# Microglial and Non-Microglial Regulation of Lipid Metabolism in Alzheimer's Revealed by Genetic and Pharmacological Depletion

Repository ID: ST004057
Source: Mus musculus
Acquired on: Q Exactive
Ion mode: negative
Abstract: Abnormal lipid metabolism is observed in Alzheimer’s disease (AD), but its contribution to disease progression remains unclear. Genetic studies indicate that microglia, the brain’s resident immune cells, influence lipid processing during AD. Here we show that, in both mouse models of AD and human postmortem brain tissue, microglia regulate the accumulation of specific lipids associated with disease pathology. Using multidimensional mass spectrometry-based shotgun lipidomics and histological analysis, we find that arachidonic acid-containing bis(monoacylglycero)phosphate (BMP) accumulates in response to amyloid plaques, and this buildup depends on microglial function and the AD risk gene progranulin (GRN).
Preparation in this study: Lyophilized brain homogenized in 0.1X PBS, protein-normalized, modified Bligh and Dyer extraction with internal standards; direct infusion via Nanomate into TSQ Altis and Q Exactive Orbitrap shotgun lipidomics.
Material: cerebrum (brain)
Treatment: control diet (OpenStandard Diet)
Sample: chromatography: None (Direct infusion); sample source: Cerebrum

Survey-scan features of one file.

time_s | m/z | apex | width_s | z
142 | 888.479 | 3.2e4 | 5 | -
142 | 672.504 | 3.1e4 | 6 | -
142 | 584.474 | 3.0e4 | 10 | -
142 | 795.548 | 3.0e4 | 10 | -
142 | 876.584 | 2.9e4 | 8 | -
142 | 829.550 | 2.9e4 | 7 | -
142 | 842.503 | 2.9e4 | 8 | -
142 | 705.674 | 2.9e4 | 8 | -
142 | 712.463 | 2.9e4 | 9 | -
142 | 826.567 | 2.8e4 | 7 | -
142 | 721.335 | 2.8e4 | 17 | -
142 | 595.492 | 2.7e4 | 18 | -
142 | 776.556 | 2.6e4 | 3 | -
142 | 684.539 | 2.6e4 | 19 | -
142 | 597.571 | 2.6e4 | 14 | -
142 | 754.572 | 2.6e4 | 18 | -
142 | 664.425 | 2.5e4 | 13 | -
142 | 569.455 | 2.5e4 | 13 | -
142 | 583.492 | 2.3e4 | 24 | -
142 | 957.750 | 2.3e4 | 4 | -
142 | 884.609 | 2.2e4 | 14 | -
142 | 746.970 | 2.2e4 | 5 | -
142 | 596.469 | 2.0e4 | 10 | -
142 | 764.756 | 2.0e4 | 6 | -
142 | 802.956 | 1.9e4 | 6 | -
142 | 901.541 | 1.9e4 | 3 | -
142 | 747.495 | 1.8e4 | 9 | -
142 | 599.487 | 1.6e4 | 4 | -
142 | 704.958 | 2.4e4 | 18 | -
142 | 551.502 | 2.3e4 | 18 | -
142 | 571.434 | 2.1e4 | 19 | -
143 | 942.805 | 2.4e4 | 20 | -
143 | 729.455 | 2.1e4 | 5 | -
143 | 710.636 | 2.0e4 | 9 | -
144 | 639.618 | 3.3e4 | 14 | -
144 | 781.532 | 3.1e4 | 8 | -
144 | 736.725 | 2.9e4 | 8 | -
144 | 711.365 | 2.8e4 | 5 | -
144 | 693.601 | 2.7e4 | 5 | -
144 | 639.591 | 2.6e4 | 8 | -
144 | 769.632 | 2.6e4 | 19 | -
144 | 892.530 | 2.6e4 | 12 | -
144 | 708.693 | 2.5e4 | 16 | -
144 | 613.539 | 2.3e4 | 12 | -
144 | 588.505 | 2.3e4 | 6 | -
144 | 697.596 | 2.3e4 | 13 | -
144 | 671.560 | 2.3e4 | 5 | -
144 | 892.642 | 2.3e4 | 3 | -
144 | 625.575 | 1.6e4 | 5 | -
144 | 610.280 | 3.2e4 | 29 | -
144 | 585.507 | 2.2e4 | 9 | -
144 | 562.381 | 1.8e4 | 6 | -
145 | 597.508 | 3.3e4 | 12 | -
145 | 586.475 | 3.2e4 | 6 | -
145 | 770.425 | 3.1e4 | 10 | -
145 | 682.604 | 3.0e4 | 13 | -
145 | 758.386 | 2.8e4 | 10 | -
145 | 660.386 | 2.8e4 | 6 | -
145 | 581.273 | 2.5e4 | 9 | -
145 | 917.486 | 2.5e4 | 6 | -
145 | 700.498 | 2.5e4 | 17 | -
145 | 861.231 | 2.4e4 | 35 | -
145 | 876.621 | 2.4e4 | 5 | -
145 | 742.384 | 2.2e4 | 18 | -
145 | 752.007 | 2.2e4 | 5 | -
145 | 581.476 | 2.2e4 | 8 | -
145 | 812.443 | 2.1e4 | 4 | -
145 | 937.938 | 2.0e4 | 6 | -
145 | 637.539 | 2.0e4 | 7 | -
145 | 746.468 | 2.0e4 | 14 | -
145 | 944.541 | 1.9e4 | 5 | -
145 | 984.823 | 2.8e4 | 13 | -
145 | 557.334 | 2.6e4 | 26 | -
145 | 611.094 | 2.6e4 | 15 | -
145 | 771.475 | 2.6e4 | 36 | -
145 | 585.377 | 2.5e4 | 17 | -
146 | 796.484 | 2.4e4 | 6 | -
146 | 958.919 | 2.3e4 | 12 | -
146 | 861.942 | 2.2e4 | 29 | -
146 | 902.932 | 2.1e4 | 13 | -
146 | 750.480 | 1.9e4 | 10 | -
147 | 776.556 | 2.2e4 | 5 | -
147 | 638.294 | 2.1e4 | 6 | -
149 | 670.957 | 1.5e4 | 5 | -
149 | 894.941 | 1.4e4 | 3 | -
150 | 678.462 | 2.8e4 | 5 | -
150 | 729.454 | 1.9e4 | 6 | -
150 | 740.383 | 1.9e4 | 5 | -
150 | 843.591 | 1.7e4 | 3 | -
150 | 860.524 | 1.7e4 | 4 | -
150 | 581.423 | 1.6e4 | 9 | -
150 | 852.573 | 1.6e4 | 7 | -
150 | 553.445 | 1.5e4 | 5 | -
150 | 647.237 | 1.9e4 | 11 | -
150 | 633.331 | 1.8e4 | 6 | -
151 | 623.523 | 2.7e4 | 5 | -
151 | 834.565 | 2.3e4 | 6 | -
151 | 827.941 | 2.1e4 | 4 | -
151 | 634.335 | 2.0e4 | 10 | -
151 | 683.499 | 1.7e4 | 4 | -
